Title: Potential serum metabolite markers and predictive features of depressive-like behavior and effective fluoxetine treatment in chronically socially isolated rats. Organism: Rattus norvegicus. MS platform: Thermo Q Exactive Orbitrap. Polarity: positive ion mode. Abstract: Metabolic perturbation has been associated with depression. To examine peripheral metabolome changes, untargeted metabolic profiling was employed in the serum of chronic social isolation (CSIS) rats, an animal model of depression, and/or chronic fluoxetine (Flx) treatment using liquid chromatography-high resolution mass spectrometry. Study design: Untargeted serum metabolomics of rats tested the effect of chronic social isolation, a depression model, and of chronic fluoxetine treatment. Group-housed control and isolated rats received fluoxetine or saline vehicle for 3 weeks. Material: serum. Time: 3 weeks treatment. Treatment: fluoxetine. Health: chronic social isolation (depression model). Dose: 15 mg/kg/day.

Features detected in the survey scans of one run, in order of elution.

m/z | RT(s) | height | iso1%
174.149 | 479 | 1.1e5 | -
122.027 | 479 | 9.4e4 | -
162.137 | 479 | 9.0e4 | -
168.123 | 479 | 8.1e4 | -
111.020 | 479 | 7.7e4 | -
183.988 | 479 | 7.6e4 | -
183.010 | 479 | 6.8e4 | -
211.107 | 479 | 6.2e4 | -
67.029 | 479 | 6.2e4 | -
157.006 | 479 | 5.8e4 | -
112.075 | 479 | 5.4e4 | -
113.071 | 479 | 4.3e4 | -
217.140 | 482 | 1.5e6 | -
468.308 | 482 | 1.1e6 | -
72.081 | 482 | 1.0e6 | -
638.328 | 482 | 5.1e5 | 38
204.086 | 482 | 4.3e5 | -
114.066 | 482 | 3.4e5 | -
621.302 | 482 | 3.0e5 | -
436.281 | 482 | 1.9e5 | -
128.107 | 482 | 1.5e5 | -
136.075 | 482 | 4.6e4 | -
139.086 | 482 | 4.4e4 | -
102.091 | 486 | 8.9e5 | -
452.276 | 486 | 7.2e5 | -
618.360 | 486 | 6.1e5 | 37
162.055 | 486 | 4.5e5 | -
171.113 | 486 | 2.9e5 | -
110.060 | 486 | 2.5e5 | -
129.104 | 486 | 2.5e5 | -
197.001 | 486 | 2.3e5 | -
85.076 | 486 | 2.1e5 | -
155.118 | 486 | 1.7e5 | -
141.958 | 486 | 6.0e4 | -
500.276 | 489 | 1.8e5 | -
85.067 | 489 | 1.7e5 | -
124.076 | 489 | 9.2e4 | -
162.076 | 489 | 6.9e4 | -
820.583 | 492 | 1.5e6 | -
101.071 | 492 | 3.8e5 | -
69.045 | 492 | 3.4e5 | -
224.011 | 492 | 2.7e5 | -
83.055 | 492 | 2.7e5 | -
83.053 | 492 | 1.7e5 | -
83.070 | 492 | 1.2e5 | -
60.081 | 492 | 6.5e4 | -
780.552 | 496 | 1.5e6 | 53
852.608 | 496 | 8.4e5 | 29
848.576 | 496 | 4.4e5 | -
822.634 | 496 | 4.2e5 | -
800.613 | 499 | 1.0e6 | -
815.632 | 499 | 5.3e5 | -
829.608 | 499 | 3.1e5 | -
770.565 | 499 | 2.7e5 | -
91.949 | 499 | 2.3e5 | -
184.065 | 499 | 1.8e5 | -
746.566 | 503 | 1.5e6 | 44
184.072 | 503 | 4.6e5 | -
88.728 | 503 | 1.9e5 | -
85.060 | 503 | 8.3e4 | -
720.551 | 506 | 1.1e6 | -
522.281 | 506 | 1.0e6 | -
862.669 | 506 | 9.6e5 | -
744.588 | 506 | 8.9e5 | -
748.581 | 506 | 7.3e5 | 54
790.627 | 506 | 6.4e5 | 45
718.572 | 506 | 5.9e5 | 41
140.080 | 506 | 5.4e5 | -
524.298 | 506 | 5.2e5 | 25
526.313 | 506 | 5.1e5 | -
866.587 | 506 | 4.9e5 | 48
84.066 | 506 | 1.7e5 | -
84.081 | 509 | 1.1e6 | -
772.546 | 509 | 8.4e5 | -
796.545 | 509 | 6.9e5 | 46
868.601 | 509 | 2.9e5 | -
864.570 | 509 | 1.5e5 | -
120.055 | 509 | 1.4e5 | -
840.572 | 513 | 1.5e6 | 42
60.045 | 513 | 1.3e6 | -
790.556 | 513 | 1.2e6 | 43
144.102 | 513 | 1.1e6 | -
143.118 | 513 | 1.0e6 | -
85.028 | 513 | 8.4e5 | -
818.588 | 513 | 7.6e5 | -
205.120 | 513 | 5.9e5 | -
820.546 | 513 | 2.5e5 | -
836.540 | 513 | 2.3e5 | -
146.060 | 516 | 1.1e6 | -
828.535 | 516 | 9.4e5 | 66
148.133 | 516 | 8.3e5 | -
882.583 | 516 | 6.7e5 | 67
812.542 | 516 | 6.4e5 | 51
120.044 | 516 | 5.3e5 | -
872.561 | 516 | 4.7e5 | 57
846.545 | 516 | 4.5e5 | 57
898.578 | 516 | 3.6e5 | -
874.577 | 519 | 9.1e5 | 57
870.546 | 519 | 5.6e5 | 61
70.065 | 519 | 1.7e5 | -
342.336 | 519 | 1.4e5 | -
60.045 | 522 | 1.2e6 | -
130.097 | 522 | 8.7e5 | -
125.015 | 522 | 3.4e5 | -
179.062 | 522 | 1.7e5 | -
676.451 | 522 | 1.5e5 | -
102.128 | 522 | 1.2e5 | -
674.437 | 526 | 4.7e5 | -
69.045 | 526 | 3.0e5 | -
746.455 | 526 | 1.5e5 | -
147.121 | 529 | 1.5e6 | -
80.049 | 529 | 8.9e5 | -
82.065 | 529 | 8.9e5 | -
173.128 | 529 | 8.7e5 | -
646.406 | 529 | 5.2e5 | -
827.697 | 529 | 4.7e5 | -
87.093 | 529 | 4.5e5 | -
160.133 | 529 | 3.9e5 | -
648.422 | 529 | 3.2e5 | -
229.154 | 529 | 2.0e5 | -
79.042 | 529 | 1.2e5 | -
783.635 | 532 | 1.1e6 | -
759.634 | 532 | 1.1e6 | -
757.619 | 532 | 8.9e5 | -
829.711 | 532 | 2.9e5 | -
676.416 | 532 | 1.1e5 | -
262.164 | 536 | 1.2e6 | -
622.406 | 536 | 7.4e5 | 38
123.055 | 539 | 5.8e5 | -
150.057 | 542 | 9.1e5 | -
140.010 | 542 | 2.7e5 | -
98.984 | 542 | 1.4e5 | -
225.087 | 542 | 1.3e5 | -
209.054 | 542 | 1.2e5 | -
84.081 | 546 | 9.0e5 | -
90.091 | 546 | 6.1e5 | -
124.999 | 546 | 2.2e5 | -
131.091 | 549 | 1.1e6 | -
542.323 | 549 | 9.4e5 | -
156.071 | 549 | 7.4e5 | -
508.339 | 552 | 1.2e6 | -
130.083 | 552 | 6.8e5 | -
71.071 | 552 | 2.6e5 | -
120.055 | 552 | 1.5e5 | -
71.072 | 552 | 1.5e5 | -
478.329 | 555 | 8.5e5 | -
102.055 | 555 | 7.6e5 | -
151.057 | 555 | 7.5e5 | -
124.334 | 555 | 5.5e5 | -
61.029 | 555 | 1.4e5 | -
168.038 | 555 | 1.1e5 | -
141.102 | 555 | 8.6e4 | -
61.040 | 559 | 1.5e6 | -
584.333 | 559 | 9.9e5 | 40
538.421 | 559 | 5.0e5 | -
586.349 | 559 | 4.8e5 | -
543.325 | 559 | 2.4e5 | -
83.080 | 559 | 1.3e5 | -
141.113 | 562 | 1.2e6 | -
229.154 | 562 | 9.9e5 | -
204.123 | 562 | 9.1e5 | -
380.255 | 562 | 6.1e5 | -
195.123 | 562 | 4.1e5 | -
540.365 | 562 | 2.7e5 | -
382.270 | 562 | 2.7e5 | -
494.360 | 562 | 2.0e5 | -
802.685 | 562 | 1.2e5 | -
209.054 | 562 | 1.0e5 | -
240.078 | 562 | 7.5e4 | -
512.334 | 565 | 1.1e6 | 29
122.071 | 565 | 7.8e5 | -
445.271 | 565 | 4.1e5 | -
223.107 | 565 | 3.9e5 | -
534.317 | 565 | 3.9e5 | -
459.287 | 565 | 3.6e5 | -
558.317 | 565 | 2.6e5 | -
88.075 | 565 | 2.5e5 | -
130.159 | 565 | 2.5e5 | -
127.072 | 565 | 2.0e5 | -
222.113 | 565 | 8.4e4 | -
120.102 | 569 | 1.5e6 | -
144.065 | 569 | 7.1e5 | -
110.020 | 569 | 6.4e5 | -
129.102 | 569 | 4.9e5 | -
123.085 | 569 | 3.5e5 | -
538.348 | 569 | 2.8e5 | -
111.055 | 569 | 2.8e5 | -
102.127 | 569 | 1.6e5 | -
194.117 | 569 | 1.5e5 | -
83.068 | 569 | 1.1e5 | -
602.344 | 569 | 1.0e5 | -
83.080 | 569 | 8.3e4 | -
128.107 | 569 | 7.3e4 | -
811.664 | 569 | 6.2e4 | -
266.074 | 572 | 1.5e6 | -
113.047 | 572 | 8.3e5 | -
74.060 | 572 | 6.0e5 | -
443.260 | 572 | 6.0e5 | -
88.050 | 572 | 4.9e5 | -
221.091 | 572 | 4.9e5 | -
